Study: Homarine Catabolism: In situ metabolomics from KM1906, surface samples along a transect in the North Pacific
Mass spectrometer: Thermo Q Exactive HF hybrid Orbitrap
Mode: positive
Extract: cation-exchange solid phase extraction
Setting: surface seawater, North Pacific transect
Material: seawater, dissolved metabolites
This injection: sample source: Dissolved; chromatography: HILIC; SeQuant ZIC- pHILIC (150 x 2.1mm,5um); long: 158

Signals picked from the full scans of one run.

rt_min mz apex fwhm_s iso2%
0.06 158.027 7.7e6 4 5
0.06 141.001 3.1e6 4 4
0.06 212.074 1.6e6 5 -
0.06 77.039 5.7e5 5 -
0.06 105.045 4.1e5 5 -
0.06 219.048 3.7e5 5 -
0.06 170.027 2.6e5 6 -
0.06 97.065 2.1e5 4 -
0.06 113.060 1.7e5 6 -
0.06 93.070 1.3e5 6 -
0.07 214.090 1.1e8 5 4
0.07 231.116 1.2e7 4 4
0.07 118.065 7.7e6 4 -
0.07 95.050 2.5e6 5 -
0.07 102.092 1.7e6 4 -
0.07 61.040 1.4e6 5 -
0.07 60.045 1.3e6 4 -
0.07 228.069 1.1e6 4 -
0.07 210.058 6.8e5 4 -
0.07 91.042 1.7e5 5 -
0.07 136.022 1.1e5 31 -
0.09 113.108 2.5e8 3 -
0.09 74.097 6.8e7 7 -
0.09 72.082 5.7e7 3 -
0.09 96.081 5.3e7 3 -
0.09 88.076 2.6e7 4 -
0.09 114.092 2.3e7 3 -
0.09 116.107 2.2e7 3 -
0.09 132.102 2.1e7 3 -
0.09 112.076 1.6e7 3 -
0.09 98.097 1.2e7 3 -
0.09 70.066 8.5e6 3 -
0.09 100.113 6.9e6 3 -
0.09 130.087 6.6e6 3 -
0.09 158.118 3.4e6 3 -
0.09 131.118 2.7e6 8 -
0.09 140.107 2.3e6 3 -
0.09 86.061 1.6e6 4 -
0.09 94.066 1.5e6 3 -
0.09 85.077 1.2e6 4 -
0.09 142.123 1.2e6 3 -
0.09 90.092 1.0e6 3 -
0.09 80.050 9.7e5 4 -
0.09 86.097 5.9e5 5 -
0.09 109.076 3.8e5 3 -
0.09 172.144 3.5e5 3 -
0.09 84.081 2.6e5 4 -
0.09 143.118 2.5e5 3 -
0.09 157.097 2.4e5 3 -
0.09 128.144 1.8e5 7 -
0.09 82.066 1.6e5 5 -
0.11 89.108 1.0e6 10 -
0.11 139.018 3.0e5 4 -
0.11 123.041 2.2e5 4 -
0.11 62.983 1.9e5 5 -
0.11 99.056 1.2e5 6 -
0.11 168.946 9.3e4 6 -
0.11 227.408 8.2e4 10 -
0.12 128.954 1.3e6 5 -
0.14 87.092 2.4e6 9 -
0.14 107.967 1.7e5 6 -
0.14 438.194 1.1e5 4 -
0.14 132.122 9.4e4 7 -
0.15 324.077 6.7e5 6 -
0.15 397.167 4.6e5 4 -
0.15 369.135 2.8e5 7 -
0.15 408.146 1.1e5 5 -
0.17 339.265 4.0e5 91 -
0.17 520.356 2.2e5 22 -
0.17 363.088 1.1e5 6 -
0.18 284.197 4.3e5 86 -
0.18 383.400 2.0e5 80 -
0.18 257.153 9.9e4 71 -
0.26 194.085 3.1e5 81 -
0.28 296.046 4.2e6 87 -
0.28 341.104 8.5e5 87 -
0.28 269.035 3.8e5 86 -
0.28 125.071 1.9e5 18 -
0.30 130.159 3.1e5 27 -
0.38 286.118 1.4e5 76 -
0.44 297.050 1.8e5 87 -
0.46 112.076 3.3e5 16 -
0.50 125.071 1.9e5 9 -
0.64 128.954 4.0e5 70 -
0.64 141.114 8.1e4 47 -
0.66 130.159 2.9e5 10 -
0.72 125.071 1.8e5 11 -
0.79 85.077 1.4e5 6 -
0.82 112.076 2.4e5 38 -
0.84 125.071 1.7e5 9 -
0.89 112.062 9.9e4 19 -
0.92 125.071 1.8e5 5 -
0.96 100.113 1.7e5 427 -
0.96 85.077 1.2e5 48 -
1.03 125.071 1.8e5 13 -
1.30 84.064 1.6e5 211 -
1.40 125.071 1.8e5 19 -
1.44 436.343 1.2e5 10 -
1.51 415.212 1.7e5 12 -
1.52 460.270 2.9e5 12 -
1.55 432.239 3.0e5 11 -
1.57 461.273 8.8e4 11 -
1.58 236.113 3.1e5 8 -
1.58 159.065 1.1e5 9 -
1.63 259.148 1.4e6 13 5
1.63 239.128 4.7e5 9 -
1.63 101.060 1.3e5 10 -
1.63 367.094 1.3e5 9 -
1.65 163.075 6.0e5 9 -
1.65 284.186 2.5e5 9 -
1.65 183.078 2.2e5 8 -
1.65 272.970 1.3e5 81 -
1.65 235.154 1.2e5 9 -
1.65 252.181 8.8e4 8 -
1.66 98.985 1.0e5 10 -
1.68 199.181 1.2e6 10 -
1.68 228.069 6.3e5 10 5
1.68 273.127 4.6e5 8 -
1.68 207.159 3.3e5 7 14
1.68 245.096 1.8e5 9 -
1.68 107.071 1.8e5 4 -
1.68 224.186 1.7e5 7 -
1.70 217.107 3.0e5 8 -
1.70 300.217 1.4e5 8 -
1.70 144.138 1.3e5 9 -
1.70 237.091 8.5e4 7 -
1.70 255.102 8.2e4 8 -
1.71 251.185 7.2e5 8 -
1.71 211.097 5.2e5 7 -
1.71 105.034 2.6e5 10 -
1.71 256.155 2.0e5 9 -
1.71 234.134 1.2e5 7 -
1.71 300.160 1.0e5 8 -
1.73 163.133 4.9e6 7 1
1.73 180.160 1.6e6 7 -
1.73 149.060 1.1e6 7 -
1.73 107.071 4.4e5 5 -
1.73 89.060 1.7e5 8 -
1.73 208.191 1.6e5 7 -
1.73 228.123 1.3e5 8 -
1.76 225.196 2.7e5 18 -
1.76 252.067 2.4e5 8 -
1.76 204.102 1.6e5 7 -
1.76 210.058 1.2e5 10 -
1.76 95.050 1.1e5 17 -
1.76 191.128 9.9e4 8 -
1.76 208.155 9.4e4 6 -
1.77 171.149 4.3e6 8 -
1.77 275.143 3.4e6 7 5
1.77 230.085 2.0e6 7 5
1.77 212.074 7.3e5 8 -
1.77 170.027 5.0e5 7 -
1.77 213.160 2.8e5 8 -
1.77 89.108 2.3e5 27 -
1.77 247.111 1.4e5 7 -
1.77 155.107 8.9e4 12 -
1.79 183.102 1.5e5 8 -
1.79 73.065 1.4e5 8 -
1.79 91.055 9.4e4 47 -
1.80 196.170 4.0e6 11 -
1.80 198.185 2.4e6 11 -
1.80 246.170 1.7e5 9 -
1.80 149.117 1.6e5 7 -
1.80 237.170 9.8e4 8 -
1.80 109.102 9.1e4 14 -
1.82 274.201 1.1e5 8 -
1.83 116.107 3.4e5 77 -
1.85 184.170 2.0e7 10 1
1.85 194.154 4.9e5 11 -
1.85 156.138 3.0e5 9 -
1.85 229.228 1.3e5 9 -
1.85 139.112 1.0e5 8 -
1.85 179.064 9.0e4 10 -
1.85 117.091 8.2e4 11 -
1.87 193.144 7.4e5 7 -
1.87 210.170 4.1e5 6 46
1.87 142.123 2.4e5 10 -
1.87 238.201 1.6e5 6 -
1.87 388.254 1.2e5 8 -
1.87 229.191 1.1e5 7 -
1.87 286.157 9.2e4 11 -
1.88 87.092 3.9e5 26 -
1.88 135.102 3.5e5 7 -
1.88 234.077 2.9e5 115 -
1.88 347.243 1.4e5 11 -
1.88 182.139 8.2e4 7 -
1.90 344.228 1.9e5 8 16
1.90 172.076 1.5e5 7 -
1.91 134.090 1.3e5 12 -
1.91 195.092 8.9e4 10 -
1.93 112.062 2.1e5 13 -
1.93 324.077 1.8e5 26 -
1.93 198.149 1.4e5 15 -
1.94 75.100 2.7e5 21 -
1.94 369.135 8.5e4 23 -
1.96 166.086 1.9e6 7 -
1.96 300.202 2.1e5 7 -
1.96 196.155 9.0e4 6 -
1.99 126.092 1.3e5 7 -
1.99 143.107 1.1e5 6 -
